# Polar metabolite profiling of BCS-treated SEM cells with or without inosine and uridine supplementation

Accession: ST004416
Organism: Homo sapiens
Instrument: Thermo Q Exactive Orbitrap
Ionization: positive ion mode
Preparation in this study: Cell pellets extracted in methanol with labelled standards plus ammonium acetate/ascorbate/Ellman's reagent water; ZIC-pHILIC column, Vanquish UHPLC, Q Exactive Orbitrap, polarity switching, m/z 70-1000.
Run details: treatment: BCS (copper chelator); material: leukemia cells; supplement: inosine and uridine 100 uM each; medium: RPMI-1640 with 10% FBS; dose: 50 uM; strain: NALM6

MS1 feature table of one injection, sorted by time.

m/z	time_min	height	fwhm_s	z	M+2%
274.164	1.19	5.9e4	13	-	-
89.060	1.19	5.6e4	36	-	-
212.172	1.19	5.5e4	22	-	-
702.536	1.19	5.3e4	13	-	-
71.939	1.21	8.7e5	43	-	-
254.084	1.21	9.6e4	86	-	-
88.112	1.21	7.2e4	81	-	-
130.086	1.21	6.9e4	59	-	-
440.943	1.21	6.5e4	48	-	-
211.097	1.21	6.1e4	43	-	-
355.224	1.21	5.9e4	10	-	-
313.284	1.21	4.8e4	18	-	-
196.126	1.23	4.8e4	23	-	-
476.306	1.25	6.9e4	30	-	-
294.206	1.25	6.8e4	8	-	-
126.055	1.25	5.7e4	11	-	-
254.121	1.25	5.0e4	12	-	-
432.280	1.27	9.2e4	69	-	-
158.118	1.27	8.7e4	84	-	-
142.086	1.27	8.5e4	76	-	-
512.415	1.27	6.8e4	75	-	-
285.205	1.27	5.7e4	39	-	-
158.081	1.27	5.4e4	37	-	-
187.097	1.27	4.6e4	8	-	-
278.247	1.29	2.7e5	51	1	-
388.253	1.29	1.1e5	69	-	-
200.128	1.29	7.9e4	88	-	-
154.086	1.29	6.5e4	37	-	-
127.112	1.29	5.7e4	22	-	-
328.175	1.29	5.0e4	17	-	-
173.137	1.29	4.9e4	11	-	-
577.413	1.31	9.3e4	87	-	-
216.159	1.31	8.3e4	94	-	-
167.107	1.31	8.1e4	93	-	-
198.112	1.31	6.0e4	13	-	-
298.127	1.31	6.0e4	16	-	-
160.097	1.31	5.5e4	43	-	-
520.333	1.31	5.4e4	14	-	-
214.144	1.31	5.3e4	28	-	-
366.321	1.31	4.5e4	32	-	-
261.121	1.33	7.0e4	76	-	-
437.373	1.33	5.7e4	47	-	-
537.167	1.33	4.7e4	23	-	-
483.408	1.33	4.6e4	13	-	-
300.216	1.35	5.8e4	28	-	-
188.092	1.35	4.7e4	10	-	-
312.126	1.37	9.4e4	85	-	-
430.243	1.37	5.8e4	16	-	-
300.201	1.39	1.3e5	84	-	-
193.144	1.39	7.6e4	86	-	-
260.185	1.39	7.6e4	74	-	-
193.122	1.39	7.1e4	28	-	-
184.073	1.39	6.8e4	17	-	-
392.312	1.39	4.9e4	28	-	-
131.162	1.41	1.4e5	80	-	-
533.388	1.41	8.1e4	87	-	-
139.075	1.41	6.7e4	69	-	-
150.112	1.41	6.6e4	35	-	-
253.216	1.41	6.0e4	57	-	-
228.159	1.41	5.7e4	12	-	-
283.175	1.43	1.0e5	90	-	-
200.201	1.43	5.5e4	25	-	-
213.112	1.43	5.2e4	10	-	-
413.021	1.45	8.5e4	91	-	-
343.295	1.45	6.9e4	41	-	-
614.482	1.46	7.1e4	79	-	-
403.232	1.46	5.6e4	37	-	-
194.154	1.46	5.0e4	10	-	-
156.029	1.46	4.7e4	13	-	-
296.258	1.46	4.6e4	5	-	-
290.240	1.48	8.7e4	92	-	-
226.159	1.48	6.9e4	55	-	-
184.133	1.48	6.9e4	87	-	-
251.000	1.48	6.1e4	73	-	-
277.179	1.48	6.1e4	29	-	-
81.070	1.48	5.5e4	13	-	-
182.118	1.48	5.3e4	13	-	-
439.381	1.48	4.9e4	16	-	-
165.091	1.50	6.2e4	31	-	-
144.138	1.50	5.9e4	65	-	-
343.153	1.50	5.5e4	13	-	-
245.138	1.50	4.9e4	13	-	-
151.112	1.52	6.6e4	8	-	-
98.071	1.54	2.2e5	5	-	-
344.227	1.54	1.2e5	76	-	-
328.295	1.54	1.0e5	49	-	-
169.086	1.54	9.6e4	97	-	-
489.361	1.54	7.0e4	80	-	-
393.290	1.54	6.2e4	61	-	-
556.441	1.54	6.2e4	13	-	-
658.508	1.54	6.0e4	31	-	-
279.179	1.54	5.3e4	11	-	-
257.222	1.54	5.2e4	25	-	-
152.034	1.56	8.0e4	79	-	-
172.097	1.56	6.5e4	63	-	-
237.163	1.56	5.8e4	18	-	-
179.143	1.56	5.3e4	16	-	-
386.326	1.56	5.0e4	17	-	-
224.164	1.56	4.9e4	7	-	-
280.100	1.58	1.2e5	87	-	-
484.254	1.58	9.9e4	80	-	-
135.102	1.58	9.2e4	97	-	-
172.116	1.58	7.2e4	78	-	-
240.152	1.58	6.4e4	61	-	-
152.107	1.58	5.7e4	39	-	-
114.066	1.58	5.4e4	10	-	-
138.066	1.58	5.1e4	13	-	-
354.227	1.58	4.8e4	8	-	-
258.170	1.60	7.0e4	57	-	-
132.065	1.60	5.3e4	12	-	-
71.086	1.60	5.0e4	7	-	-
298.127	1.62	5.5e4	11	-	-
430.243	1.62	5.5e4	8	-	-
256.175	1.64	1.2e5	76	-	-
241.154	1.64	8.7e4	88	-	-
343.187	1.64	7.1e4	71	-	-
240.142	1.64	6.2e4	12	-	-
167.082	1.64	4.8e4	12	-	-
772.619	1.64	4.6e4	8	-	-
81.045	1.66	9.3e4	93	-	-
844.434	1.66	8.6e4	78	-	-
156.081	1.66	6.2e4	31	-	-
283.190	1.66	6.1e4	8	-	-
285.206	1.66	6.0e4	19	-	-
188.092	1.66	4.9e4	12	-	-
188.128	1.68	8.6e4	82	-	-
125.096	1.68	5.3e4	14	-	-
147.117	1.68	5.2e4	6	-	-
299.161	1.68	5.1e4	10	-	-
90.091	1.68	4.6e4	5	-	-
295.211	1.70	1.4e5	85	-	-
354.248	1.70	6.9e4	39	-	-
115.075	1.70	6.7e4	82	-	-
614.570	1.72	1.4e5	8	-	-
384.295	1.72	1.0e5	88	-	-
297.242	1.72	7.1e4	53	-	-
642.602	1.74	1.1e5	23	-	-
815.697	1.74	9.2e4	27	-	-
884.542	1.76	6.2e5	9	-	-
85.076	1.76	6.1e5	4	-	-
219.057	1.76	1.9e5	8	-	-
361.273	1.76	1.7e5	5	-	-
864.573	1.76	1.5e5	5	-	-
385.273	1.78	9.9e5	10	1	-
339.289	1.78	9.1e5	12	-	-
837.544	1.78	7.4e5	18	-	-
889.574	1.78	2.4e5	6	-	-
885.546	1.80	6.4e5	14	-	-
84.620	1.80	4.7e5	3	-	-
603.534	1.80	3.0e5	7	-	-
898.601	1.82	6.7e5	8	2	-
830.576	1.82	4.6e5	5	-	-
868.589	1.84	7.3e5	9	2	-
789.543	1.84	6.9e5	17	-	-
634.763	1.84	6.2e5	5	-	-
885.367	1.84	5.4e5	6	-	-
649.104	1.84	5.2e5	9	-	-
745.011	1.84	4.8e5	5	-	-
663.780	1.84	3.6e5	5	-	-
839.079	1.84	3.3e5	7	-	-
597.727	1.86	8.5e5	9	-	-
833.063	1.86	8.4e5	9	-	-
846.575	1.86	8.1e5	7	2	-
761.514	1.86	8.1e5	17	-	-
802.550	1.86	7.9e5	7	2	-
902.393	1.86	7.2e5	8	-	-
810.550	1.86	7.2e5	6	2	-
612.400	1.86	6.9e5	10	3	-
890.605	1.86	5.9e5	9	2	-
578.382	1.86	5.7e5	15	-	-
886.554	1.86	5.7e5	12	-	-
568.709	1.86	5.3e5	14	-	-
676.943	1.86	5.2e5	13	-	-
913.118	1.86	5.1e5	8	-	-
767.023	1.86	4.9e5	8	-	-
654.331	1.86	4.9e5	10	-	-
770.011	1.86	4.9e5	6	-	-
849.562	1.86	4.8e5	11	-	-
781.038	1.86	4.6e5	6	-	-
717.485	1.86	4.4e5	8	-	-
856.582	1.88	1.0e6	24	-	-
820.619	1.88	9.7e5	44	-	-
683.937	1.88	8.6e5	33	-	-
813.542	1.88	8.2e5	18	-	-
876.589	1.88	7.3e5	8	2	-
825.065	1.88	7.1e5	9	-	-
882.603	1.88	7.0e5	13	2	-
150.027	1.88	6.4e5	31	-	-
633.077	1.88	6.3e5	17	-	-
853.047	1.88	6.2e5	17	-	-
625.896	1.88	6.0e5	10	-	-
760.509	1.88	6.0e5	17	-	-
827.550	1.88	5.8e5	9	-	-
703.471	1.88	5.3e5	7	-	-
529.682	1.90	1.0e6	28	3	-
818.606	1.90	9.8e5	40	-	-
556.368	1.90	9.7e5	30	2	-
917.582	1.90	9.2e5	26	2	-
812.544	1.90	9.1e5	33	-	-
676.301	1.90	8.1e5	16	-	-
583.052	1.90	8.1e5	10	-	-
512.845	1.90	7.9e5	29	-	-
844.047	1.90	7.7e5	13	-	-
645.428	1.90	7.5e5	7	-	-
617.397	1.90	7.4e5	11	-	-
647.084	1.90	7.2e5	16	-	-
903.574	1.90	7.1e5	14	-	-
662.094	1.90	6.9e5	8	-	-
565.374	1.90	6.6e5	9	-	-
449.336	1.90	5.7e5	7	-	-
806.039	1.90	5.2e5	7	-	-
549.689	1.90	5.1e5	13	-	-
457.303	1.90	5.0e5	19	-	-
792.023	1.90	4.8e5	8	-	-
883.606	1.90	4.2e5	8	-	-
861.093	1.90	4.1e5	8	-	-
781.591	1.90	4.1e5	5	-	-
90.066	1.92	1.0e6	42	-	-
787.527	1.92	9.8e5	28	-	-
797.586	1.92	9.7e5	33	-	-
342.190	1.92	9.2e5	32	-	-
587.387	1.92	8.4e5	30	-	-
804.554	1.92	7.9e5	16	-	-
661.925	1.92	7.9e5	17	2	-
730.457	1.92	7.9e5	30	-	-
743.497	1.92	7.4e5	29	-	-
764.556	1.92	7.3e5	20	-	-
705.526	1.92	7.2e5	17	-	-
690.539	1.92	7.0e5	41	-	-
816.016	1.92	6.5e5	14	-	-
890.565	1.92	6.2e5	7	-	-
838.028	1.92	5.9e5	15	-	-
866.564	1.92	5.8e5	10	-	-
87.175	1.92	5.8e5	17	-	-
878.605	1.92	5.7e5	14	-	-
89.953	1.92	5.2e5	13	-	-
87.511	1.94	9.6e5	42	-	-
625.394	1.94	9.6e5	21	-	-
801.497	1.94	9.1e5	22	2	-
762.525	1.94	9.0e5	22	-	-
798.597	1.94	8.3e5	38	-	-
686.430	1.94	8.2e5	18	-	-
823.511	1.94	7.5e5	17	2	-
667.442	1.94	7.4e5	22	2	-
742.572	1.94	6.9e5	38	-	-
534.858	1.94	6.9e5	21	-	-
815.558	1.94	6.6e5	28	-	-
84.396	1.94	6.6e5	34	-	-
625.518	1.94	6.6e5	30	-	-
81.505	1.94	6.4e5	38	-	-
846.537	1.94	6.4e5	15	-	-
577.518	1.94	6.4e5	18	-	-
800.522	1.94	6.1e5	18	-	-
614.446	1.94	6.1e5	13	-	-
87.063	1.94	6.1e5	20	-	-
939.596	1.94	5.7e5	11	2	-
888.073	1.94	5.1e5	7	2	-
678.469	1.94	5.1e5	13	-	-
862.533	1.94	4.9e5	6	-	-
90.177	1.94	4.9e5	22	-	-
400.253	1.96	1.0e6	30	-	-
639.410	1.96	9.8e5	17	-	-
818.509	1.96	9.6e5	14	-	-
779.987	1.96	8.9e5	31	-	-
780.588	1.96	8.0e5	51	-	-
299.161	1.96	7.9e5	19	-	-
774.483	1.96	7.7e5	26	-	-
658.473	1.96	7.6e5	30	-	-
530.288	1.96	7.6e5	24	-	-
800.614	1.96	7.2e5	39	-	-
426.306	1.96	7.0e5	40	-	-
583.385	1.96	6.7e5	10	-	-
646.434	1.96	5.9e5	9	-	-
862.626	1.96	5.3e5	16	-	-
822.597	1.96	4.3e5	10	-	-
789.035	1.97	6.6e5	13	-	-
587.889	1.97	5.9e5	20	-	-
822.634	1.97	5.8e5	18	-	-
821.620	1.97	5.6e5	17	-	-
716.521	1.97	5.4e5	62	-	-
78.285	1.97	4.6e5	11	-	-
622.407	1.97	4.6e5	11	-	-
85.174	1.97	4.1e5	14	-	-
748.525	1.99	1.0e6	36	1	-
675.541	1.99	9.9e5	31	-	-
446.303	1.99	9.9e5	19	-	-
650.437	1.99	9.5e5	24	-	-
343.187	1.99	8.6e5	34	-	-
815.515	1.99	8.2e5	30	-	-
692.556	1.99	7.1e5	32	-	-
772.618	1.99	6.8e5	47	-	-
538.520	1.99	6.8e5	40	-	-
963.626	1.99	6.7e5	25	-	-
714.452	1.99	6.2e5	16	-	-
719.540	2.01	9.9e5	28	-	-
586.697	2.01	8.4e5	32	-	-
87.623	2.01	7.7e5	40	-	-
721.590	2.01	6.9e5	32	-	-
802.510	2.01	6.7e5	21	-	-
470.332	2.01	5.3e5	17	-	-
460.203	2.01	4.5e5	19	-	-
85.394	2.01	4.3e5	18	-	-
689.557	2.03	9.8e5	39	-	-
875.575	2.03	9.8e5	29	-	-
848.511	2.03	9.3e5	23	2	-
746.526	2.03	9.2e5	37	-	-
843.545	2.03	9.2e5	31	-	-
125.000	2.03	8.8e5	36	-	-
793.556	2.03	7.9e5	34	-	-
742.535	2.03	7.1e5	38	-	-
81.618	2.03	6.3e5	36	-	-
378.968	2.05	9.9e5	19	-	-
661.423	2.05	9.9e5	32	-	-
531.325	2.05	7.9e5	31	-	-
778.508	2.05	6.8e5	17	-	-
865.559	2.05	4.7e5	5	-	-
699.470	2.05	4.4e5	14	-	-
84.507	2.07	7.6e5	60	-	-
731.604	2.07	7.2e5	37	-	-
74.711	2.07	5.0e5	15	-	-
115.075	2.07	4.8e5	7	-	-
572.334	2.09	8.6e5	28	-	-
717.938	2.09	8.3e5	29	-	-
522.355	2.09	7.7e5	19	-	-
827.503	2.09	7.7e5	25	-	-
454.283	2.09	6.7e5	19	-	-
785.649	2.09	6.3e5	11	-	-
706.585	2.09	6.2e5	36	-	-
447.995	2.09	5.8e5	38	-	-
254.211	2.09	5.8e5	9	-	-
791.623	2.09	5.5e5	8	-	-
758.486	2.09	4.9e5	16	-	-
787.664	2.09	4.7e5	28	-	-
272.222	2.11	8.0e5	7	-	-
828.515	2.11	6.9e5	28	-	-
748.613	2.11	6.7e5	41	-	-
778.571	2.11	6.3e5	42	-	-
445.288	2.11	5.7e5	16	-	-
502.040	2.11	5.5e5	9	-	-
487.801	2.13	8.6e5	24	-	-
315.122	2.13	7.6e5	24	-	-
444.275	2.13	6.6e5	14	-	-
870.521	2.15	9.5e5	25	-	-
355.721	2.15	8.8e5	13	-	-
586.362	2.15	8.7e5	33	-	-
543.005	2.15	8.1e5	30	-	-
764.600	2.15	5.8e5	44	-	-
387.192	2.15	5.7e5	8	-	-
72.265	2.15	5.5e5	21	-	-
423.776	2.15	4.9e5	10	-	-
77.157	2.15	4.8e5	11	-	-
776.607	2.15	4.5e5	8	-	-
393.158	2.17	8.0e5	31	-	-
525.374	2.17	6.2e5	29	-	-
199.180	2.17	5.9e5	8	-	-
227.164	2.17	5.4e5	9	-	-
474.291	2.18	9.9e5	30	-	-
629.886	2.18	9.4e5	24	-	-
390.732	2.18	7.8e5	31	-	-
956.561	2.18	7.0e5	25	-	-
435.315	2.18	6.9e5	37	-	-
357.087	2.18	5.6e5	7	-	-
348.722	2.18	5.6e5	7	-	-
255.159	2.18	4.1e5	8	-	-
370.279	2.20	8.5e5	31	-	-
423.274	2.20	8.4e5	32	-	-
181.159	2.20	6.5e5	23	-	-
76.933	2.20	5.3e5	24	-	-
689.956	2.20	4.9e5	14	-	-
452.277	2.20	4.8e5	8	-	-
309.126	2.22	8.5e5	14	-	-
184.170	2.22	6.6e5	30	-	-
225.196	2.22	6.4e5	26	-	-
277.200	2.22	5.7e5	34	-	-
209.154	2.22	5.2e5	49	-	-
175.148	2.22	5.1e5	16	-	-
333.206	2.24	6.4e5	8	-	-
72.041	2.24	5.9e5	24	-	-
412.745	2.24	5.9e5	5	-	-
474.793	2.24	5.0e5	7	-	-
822.634	2.24	4.7e5	32	-	-
239.128	2.26	6.7e5	8	-	-
166.159	2.26	5.3e5	8	-	-
255.185	2.28	6.0e5	28	-	-
455.248	2.28	5.1e5	6	-	-
778.510	2.28	4.6e5	9	-	-
378.236	2.28	4.2e5	7	-	-
258.170	2.30	9.8e5	13	-	-
402.233	2.30	8.8e5	6	-	-
211.169	2.30	8.4e5	39	-	-
243.099	2.30	7.3e5	8	-	-
237.169	2.30	7.1e5	8	-	-
170.154	2.30	5.0e5	10	-	-
862.626	2.30	4.9e5	13	-	-
776.553	2.30	4.5e5	11	-	-
457.303	2.30	4.1e5	49	-	-
260.185	2.32	9.7e5	32	-	-
358.207	2.32	7.4e5	17	-	-
193.159	2.32	7.2e5	39	-	-
384.222	2.32	7.0e5	22	-	-
